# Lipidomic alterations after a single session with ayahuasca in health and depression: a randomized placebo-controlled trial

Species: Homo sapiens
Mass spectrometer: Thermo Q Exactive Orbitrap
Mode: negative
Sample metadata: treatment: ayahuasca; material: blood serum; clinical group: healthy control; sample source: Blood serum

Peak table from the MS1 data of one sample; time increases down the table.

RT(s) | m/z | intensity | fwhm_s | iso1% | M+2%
588 | 235.954 | 2.8e5 | 41 | - | -
588 | 375.166 | 1.3e5 | 8 | - | -
588 | 345.192 | 1.0e5 | 7 | - | -
589 | 563.284 | 1.6e5 | 17 | - | -
589 | 512.328 | 1.5e5 | 24 | - | -
589 | 178.095 | 1.1e5 | 7 | - | -
589 | 169.929 | 4.7e5 | 57 | - | -
589 | 597.349 | 1.6e5 | 35 | - | -
589 | 194.928 | 1.4e5 | 28 | - | -
589 | 748.332 | 1.3e5 | 9 | - | -
589 | 209.934 | 1.1e5 | 4 | - | -
589 | 403.233 | 1.1e5 | 5 | - | -
589 | 465.041 | 8.6e4 | 6 | - | -
590 | 532.981 | 1.4e5 | 9 | - | -
590 | 245.997 | 1.3e5 | 8 | - | -
590 | 733.549 | 1.3e5 | 9 | - | -
590 | 173.045 | 1.2e5 | 7 | - | -
590 | 162.020 | 9.1e4 | 6 | - | -
591 | 313.931 | 2.8e5 | 46 | - | -
591 | 346.879 | 1.4e5 | 5 | - | -
591 | 463.328 | 1.4e5 | 17 | - | -
591 | 363.043 | 1.3e5 | 16 | - | -
591 | 204.026 | 1.2e5 | 12 | - | -
592 | 293.891 | 1.2e5 | 7 | - | -
592 | 457.999 | 1.7e5 | 11 | - | -
592 | 269.013 | 9.7e4 | 11 | - | -
592 | 118.918 | 9.6e4 | 11 | - | -
593 | 408.870 | 1.3e5 | 19 | - | -
593 | 333.156 | 1.1e5 | 15 | - | -
593 | 159.103 | 1.1e5 | 9 | - | -
593 | 257.176 | 8.3e4 | 8 | - | -
594 | 217.017 | 1.6e5 | 12 | - | -
594 | 255.124 | 1.6e5 | 10 | - | -
594 | 379.252 | 1.5e5 | 10 | - | -
594 | 289.129 | 1.3e5 | 5 | - | -
594 | 285.271 | 1.2e5 | 12 | - | -
594 | 358.946 | 1.2e5 | 5 | - | -
594 | 241.181 | 1.2e5 | 5 | - | -
594 | 413.220 | 9.5e4 | 7 | - | -
594 | 298.247 | 8.2e4 | 4 | - | -
595 | 217.014 | 3.6e5 | 17 | - | -
595 | 621.002 | 1.1e5 | 8 | - | -
595 | 353.342 | 2.7e5 | 24 | - | -
595 | 180.067 | 1.9e5 | 28 | - | -
595 | 280.974 | 1.8e5 | 19 | - | -
595 | 364.889 | 1.6e5 | 14 | - | -
595 | 415.198 | 1.2e5 | 18 | - | -
595 | 229.045 | 1.1e5 | 6 | - | -
595 | 723.286 | 9.8e4 | 9 | - | -
596 | 377.004 | 1.5e5 | 19 | - | -
596 | 127.040 | 1.3e5 | 35 | - | -
596 | 766.342 | 1.2e5 | 7 | - | -
596 | 674.349 | 1.0e5 | 9 | - | -
597 | 371.171 | 1.5e5 | 23 | - | -
597 | 713.294 | 1.4e5 | 9 | - | -
597 | 465.352 | 1.2e5 | 12 | - | -
597 | 146.969 | 1.1e5 | 12 | - | -
597 | 431.228 | 1.7e5 | 26 | - | -
597 | 375.203 | 1.4e5 | 23 | - | -
597 | 465.039 | 1.1e5 | 3 | - | -
597 | 149.061 | 9.9e4 | 4 | - | -
598 | 378.059 | 1.4e5 | 9 | - | -
598 | 459.260 | 1.2e5 | 12 | - | -
598 | 169.017 | 1.1e5 | 4 | - | -
598 | 199.053 | 1.1e5 | 6 | - | -
598 | 314.916 | 9.5e4 | 6 | - | -
599 | 137.027 | 4.2e5 | 15 | - | -
599 | 141.011 | 2.8e5 | 25 | - | -
599 | 271.228 | 1.8e5 | 58 | - | -
599 | 215.129 | 1.5e5 | 22 | - | -
599 | 399.202 | 9.6e4 | 5 | - | -
600 | 653.583 | 3.4e5 | 7 | - | -
600 | 465.335 | 2.6e5 | 9 | - | -
600 | 301.011 | 1.6e5 | 12 | - | -
600 | 681.302 | 1.6e5 | 11 | - | -
600 | 268.902 | 1.5e5 | 9 | - | -
600 | 407.187 | 1.5e5 | 10 | - | -
600 | 453.395 | 1.4e5 | 5 | - | -
600 | 333.155 | 1.3e5 | 4 | - | -
600 | 303.181 | 1.1e5 | 5 | - | -
600 | 141.092 | 9.9e4 | 13 | - | -
600 | 294.888 | 8.9e4 | 5 | - | -
600 | 407.265 | 1.4e5 | 14 | - | -
600 | 475.255 | 1.2e5 | 7 | - | -
600 | 186.113 | 1.2e5 | 5 | - | -
601 | 173.118 | 1.4e5 | 14 | - | -
601 | 194.989 | 1.3e5 | 6 | - | -
601 | 163.040 | 8.3e4 | 9 | - | -
602 | 375.894 | 1.4e5 | 4 | - | -
603 | 229.108 | 1.3e5 | 13 | - | -
603 | 550.529 | 2.8e5 | 14 | - | -
603 | 467.286 | 2.3e5 | 12 | - | -
603 | 574.965 | 2.1e5 | 25 | - | -
603 | 122.033 | 1.5e5 | 4 | - | -
603 | 371.208 | 1.3e5 | 17 | - | -
603 | 393.171 | 1.3e5 | 4 | - | -
604 | 217.088 | 1.9e5 | 18 | - | -
604 | 287.912 | 1.2e5 | 35 | - | -
605 | 611.366 | 2.1e5 | 4 | - | -
605 | 141.012 | 2.0e5 | 3 | - | -
605 | 619.567 | 1.6e5 | 27 | - | -
605 | 197.963 | 1.5e5 | 26 | - | -
605 | 301.981 | 1.5e5 | 12 | - | -
605 | 252.979 | 1.4e5 | 14 | - | -
605 | 141.062 | 1.3e5 | 19 | - | -
605 | 269.013 | 1.3e5 | 5 | - | -
605 | 280.974 | 1.6e5 | 9 | - | -
605 | 257.052 | 1.3e5 | 4 | - | -
606 | 403.234 | 2.1e5 | 14 | - | -
606 | 431.030 | 2.0e5 | 6 | - | -
606 | 331.176 | 1.5e5 | 23 | - | -
606 | 225.113 | 1.5e5 | 12 | - | -
606 | 159.976 | 1.3e5 | 9 | - | -
607 | 137.027 | 4.3e5 | 7 | - | -
607 | 318.036 | 4.3e5 | 10 | - | -
607 | 510.355 | 3.5e5 | 22 | - | -
607 | 141.012 | 2.7e5 | 27 | - | -
607 | 621.582 | 2.3e5 | 19 | - | -
607 | 389.182 | 2.2e5 | 18 | - | -
607 | 168.020 | 2.1e5 | 31 | - | -
607 | 271.228 | 2.1e5 | 9 | - | -
607 | 681.302 | 2.0e5 | 6 | - | -
607 | 563.284 | 1.9e5 | 14 | - | -
607 | 637.306 | 1.9e5 | 21 | - | -
607 | 603.306 | 1.8e5 | 4 | - | -
607 | 465.431 | 1.8e5 | 9 | - | -
607 | 257.103 | 1.8e5 | 65 | - | -
607 | 537.018 | 1.4e5 | 4 | - | -
607 | 276.931 | 1.3e5 | 9 | - | -
608 | 447.333 | 4.9e5 | 13 | - | -
608 | 375.166 | 2.0e5 | 11 | - | -
608 | 294.179 | 1.9e5 | 6 | - | -
608 | 651.247 | 1.9e5 | 6 | - | -
608 | 509.316 | 1.8e5 | 13 | - | -
608 | 345.228 | 1.5e5 | 25 | - | -
608 | 299.187 | 1.4e5 | 5 | - | -
608 | 465.042 | 1.3e5 | 6 | - | -
608 | 409.405 | 4.2e5 | 21 | - | -
608 | 766.288 | 4.1e5 | 18 | 65 | 30
608 | 641.262 | 3.1e5 | 6 | - | -
608 | 298.156 | 2.9e5 | 24 | - | -
608 | 644.357 | 2.4e5 | 26 | - | -
608 | 229.108 | 2.4e5 | 10 | - | -
608 | 665.583 | 2.3e5 | 6 | - | -
608 | 259.155 | 2.3e5 | 18 | - | -
608 | 228.205 | 2.2e5 | 43 | - | -
608 | 327.254 | 2.0e5 | 9 | - | -
608 | 283.192 | 1.9e5 | 16 | - | -
608 | 333.155 | 1.8e5 | 7 | - | -
608 | 285.207 | 1.6e5 | 42 | - | -
608 | 315.181 | 1.5e5 | 6 | - | -
608 | 285.135 | 1.2e5 | 9 | - | -
609 | 437.025 | 2.5e5 | 17 | - | -
609 | 359.208 | 1.9e5 | 22 | - | -
609 | 363.043 | 1.9e5 | 15 | - | -
609 | 371.171 | 1.8e5 | 12 | - | -
609 | 461.240 | 1.7e5 | 16 | - | -
609 | 252.979 | 1.6e5 | 4 | - | -
609 | 445.208 | 1.2e5 | 7 | - | -
610 | 561.326 | 4.0e5 | 15 | - | -
610 | 828.282 | 3.2e5 | 7 | 67 | 67
610 | 804.263 | 3.0e5 | 10 | - | -
610 | 825.308 | 2.0e5 | 7 | - | -
610 | 445.258 | 1.9e5 | 9 | - | -
610 | 377.004 | 1.9e5 | 8 | - | -
610 | 657.317 | 1.5e5 | 4 | - | -
610 | 762.598 | 1.5e5 | 6 | - | -
610 | 319.034 | 3.1e5 | 16 | - | -
610 | 568.353 | 2.3e5 | 11 | - | -
610 | 257.052 | 2.0e5 | 6 | - | -
610 | 711.304 | 1.9e5 | 15 | - | -
610 | 357.192 | 1.9e5 | 40 | - | -
610 | 217.108 | 1.8e5 | 17 | - | -
610 | 347.171 | 1.7e5 | 13 | - | -
611 | 389.077 | 4.4e5 | 50 | - | -
611 | 380.033 | 4.1e5 | 40 | - | -
611 | 301.166 | 2.5e5 | 21 | - | -
611 | 469.311 | 2.1e5 | 19 | - | -
611 | 572.823 | 1.9e5 | 9 | - | -
611 | 305.161 | 1.9e5 | 11 | - | -
611 | 538.306 | 1.9e5 | 6 | - | -
611 | 113.061 | 1.8e5 | 36 | - | -
612 | 473.281 | 2.3e5 | 11 | - | -
612 | 368.362 | 2.2e5 | 9 | - | -
612 | 744.295 | 2.2e5 | 8 | - | -
613 | 213.026 | 4.1e5 | 76 | - | -
613 | 635.325 | 2.6e5 | 6 | - | -
613 | 562.289 | 2.0e5 | 5 | - | -
613 | 465.352 | 1.6e5 | 11 | - | -
613 | 169.929 | 2.6e5 | 11 | - | -
613 | 401.218 | 2.5e5 | 29 | - | -
613 | 259.119 | 2.3e5 | 18 | - | -
613 | 241.145 | 2.1e5 | 20 | - | -
613 | 487.290 | 1.9e5 | 10 | - | -
613 | 209.934 | 1.7e5 | 11 | - | -
613 | 178.124 | 1.7e5 | 6 | - | -
613 | 124.847 | 1.3e5 | 7 | - | -
615 | 141.011 | 3.5e5 | 9 | - | -
615 | 486.310 | 2.4e5 | 22 | - | -
615 | 216.919 | 2.0e5 | 19 | - | -
